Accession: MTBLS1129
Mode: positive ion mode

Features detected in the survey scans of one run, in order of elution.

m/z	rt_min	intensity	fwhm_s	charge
521.196	5.97	2.8e3	3	-
522.280	5.98	6.2e3	2	1
585.286	5.98	2.7e3	2	-
643.281	5.98	1.8e4	4	1
504.303	5.98	8.6e3	5	-
349.102	5.98	4.0e3	4	2
390.297	5.98	2.8e3	12	-
303.647	5.99	1.3e4	4	2
361.273	5.99	9.9e3	4	1
546.281	5.99	3.8e3	2	1
473.197	5.99	1.8e4	3	1
500.273	5.99	1.7e4	3	1
516.241	5.99	1.5e4	3	1
258.623	5.99	1.3e4	4	2
337.273	5.99	1.2e4	4	1
479.186	5.99	1.0e4	4	1
524.273	5.99	7.8e3	4	-
497.197	5.99	7.3e3	3	1
478.514	5.99	3.4e3	2	-
300.602	5.99	2.7e3	3	-
590.319	6.00	1.1e4	3	1
540.239	6.00	5.8e3	3	-
455.185	6.00	5.4e3	4	-
484.277	6.00	3.0e3	2	1
270.622	6.01	6.6e3	4	-
318.878	6.01	9.6e3	1	-
101.951	6.01	8.4e3	2	-
273.955	6.01	5.8e3	22	-
319.194	6.01	4.6e3	3	-
483.244	6.02	9.6e3	3	-
628.290	6.02	9.2e3	4	-
518.289	6.02	4.2e3	3	2
530.292	6.02	3.8e3	3	2
645.285	6.02	3.4e3	6	-
177.956	6.02	3.2e3	17	-
542.558	6.02	3.0e3	2	-
782.562	6.02	2.7e3	11	-
321.624	6.02	1.9e4	4	2
459.355	6.02	1.6e4	4	-
520.752	6.02	1.6e4	2	-
457.399	6.02	1.4e4	4	1
271.660	6.02	1.4e4	4	2
539.313	6.02	1.1e4	3	2
558.294	6.02	1.1e4	3	1
627.294	6.02	8.5e3	3	-
313.635	6.02	7.6e3	4	2
588.314	6.02	6.4e3	3	1
314.305	6.02	4.5e3	4	-
333.621	6.02	3.9e3	3	-
582.296	6.02	3.0e3	3	-
619.264	6.02	3.0e3	2	-
288.635	6.02	3.0e3	3	-
281.645	6.02	2.9e3	4	-
626.271	6.02	2.7e3	4	-
621.288	6.03	1.5e4	3	1
551.308	6.03	4.2e3	3	2
436.282	6.05	6.3e3	4	-
125.083	6.05	2.8e3	2	-
168.023	6.07	2.9e3	18	-
289.153	6.07	2.8e3	4	-
146.980	6.07	2.7e3	5	-
313.234	6.07	2.7e3	11	-
73.532	6.07	3.3e3	191	-
257.975	6.08	3.4e3	4	-
282.907	6.09	4.3e3	8	-
257.979	6.09	3.3e3	12	-
468.367	6.09	3.3e3	3	1
165.046	6.09	3.1e3	17	-
125.084	6.10	3.4e3	2	-
330.335	6.10	1.4e4	3	1
217.104	6.10	3.4e3	4	-
81.521	6.11	2.0e4	179	-
466.291	6.11	7.2e3	3	1
282.903	6.11	4.4e3	6	-
386.325	6.11	9.4e3	3	1
147.035	6.11	2.7e3	3	-
235.169	6.12	1.1e4	3	1
125.087	6.12	3.3e3	4	-
149.081	6.13	3.3e3	31	-
528.307	6.13	6.4e3	3	1
273.646	6.13	5.6e3	5	-
627.534	6.13	3.1e3	13	-
424.553	6.14	3.2e3	2	-
246.623	6.14	3.9e3	3	-
313.274	6.15	1.6e4	3	1
492.238	6.15	3.6e3	3	-
304.656	6.15	3.5e3	3	2
476.275	6.15	3.4e3	3	1
530.323	6.15	3.2e3	4	-
454.291	6.15	2.0e4	3	1
570.354	6.15	1.3e4	3	1
376.334	6.15	4.2e3	3	1
455.294	6.15	3.9e3	3	1
546.358	6.16	3.3e3	4	1
462.298	6.16	1.3e4	4	1
286.310	6.16	4.8e3	4	1
184.073	6.17	1.2e4	2	-
276.650	6.17	6.6e3	4	2
240.099	6.17	5.2e3	3	1
268.660	6.17	4.7e3	4	-
664.459	6.17	2.6e3	8	-
309.625	6.17	1.2e4	4	2
597.282	6.17	8.3e3	3	1
301.633	6.17	5.1e3	4	1
534.295	6.17	4.7e3	3	1
564.313	6.17	3.8e3	4	1
336.219	6.18	4.4e3	3	-
335.190	6.18	2.8e3	4	-
340.321	6.18	9.2e3	5	1
301.075	6.19	4.1e3	45	-
82.015	6.21	3.7e3	28	-
239.966	6.21	9.0e3	9	-
61.008	6.21	6.1e3	177	-
125.083	6.21	3.3e3	2	-
474.358	6.22	9.4e3	3	1
225.911	6.22	3.7e3	32	-
884.592	6.22	3.2e3	3	1
370.350	6.22	3.1e3	5	-
184.003	6.23	8.9e3	5	-
840.565	6.24	1.4e4	3	1
414.335	6.24	4.3e3	3	1
394.330	6.24	3.3e3	3	1
257.975	6.24	3.2e3	8	-
504.307	6.24	9.3e3	3	1
303.232	6.24	7.9e3	3	1
282.907	6.24	4.3e3	6	-
412.340	6.24	3.9e3	3	-
125.087	6.24	3.1e3	5	-
356.355	6.24	2.8e3	4	-
229.142	6.25	3.2e3	5	-
801.495	6.25	8.2e3	3	1
398.325	6.25	4.4e3	5	1
548.296	6.25	3.0e3	3	1
256.954	6.26	3.1e3	4	-
292.655	6.26	9.0e3	3	2
735.489	6.26	3.2e3	3	-
773.441	6.26	3.0e3	3	1
605.307	6.27	5.0e3	6	-
297.260	6.27	3.8e3	3	-
661.263	6.27	3.1e3	3	-
401.285	6.27	2.7e3	5	-
336.309	6.27	1.4e4	3	-
255.631	6.27	8.8e3	2	2
151.096	6.27	7.9e3	3	-
329.208	6.27	7.3e3	3	1
729.417	6.27	6.0e3	3	-
530.322	6.27	4.8e3	4	1
375.202	6.27	4.2e3	3	-
555.235	6.27	3.8e3	2	-
352.311	6.27	2.8e3	3	-
538.245	6.28	8.4e3	3	-
568.337	6.28	6.5e3	3	1
708.758	6.28	6.0e3	2	-
380.337	6.28	4.8e3	3	1
288.600	6.28	3.6e3	3	-
510.211	6.28	3.3e3	3	-
352.306	6.28	3.2e3	4	-
363.288	6.28	3.0e3	5	-
560.224	6.28	3.0e3	3	-
337.317	6.28	2.9e3	2	-
316.229	6.28	2.9e3	5	-
449.197	6.28	1.8e4	3	1
477.275	6.28	9.6e3	3	-
390.337	6.28	7.5e3	3	1
490.223	6.28	6.4e3	4	1
691.461	6.28	5.9e3	3	-
473.268	6.28	5.1e3	3	2
282.281	6.28	4.6e3	3	-
433.232	6.28	4.0e3	3	-
692.481	6.28	3.5e3	3	1
258.130	6.28	3.4e3	6	-
472.214	6.28	3.3e3	4	-
105.109	6.29	4.8e3	7	-
282.277	6.29	4.4e3	4	-
505.274	6.29	3.3e3	3	2
664.723	6.29	1.2e4	3	-
513.262	6.29	9.1e3	3	2
486.302	6.29	6.1e3	3	2
604.301	6.29	5.0e3	5	-
987.568	6.30	1.1e4	2	1
647.435	6.30	1.1e4	4	-
618.247	6.30	5.2e3	4	-
259.147	6.30	4.0e3	2	-
343.193	6.30	3.3e3	4	2
752.939	6.30	3.0e3	2	-
304.609	6.30	3.0e3	5	-
648.269	6.30	2.9e3	5	1
502.347	6.31	1.9e4	4	1
586.305	6.31	8.2e3	4	-
685.392	6.31	7.8e3	4	1
482.735	6.31	5.3e3	4	2
664.245	6.31	4.6e3	5	-
148.531	6.31	3.2e3	3	-
159.947	6.31	2.8e3	4	-
599.439	6.31	1.9e4	2	1
280.170	6.31	1.9e4	4	-
496.973	6.31	1.8e4	2	-
765.979	6.31	1.8e4	3	2
301.633	6.31	1.8e4	4	2
524.298	6.31	1.4e4	3	2
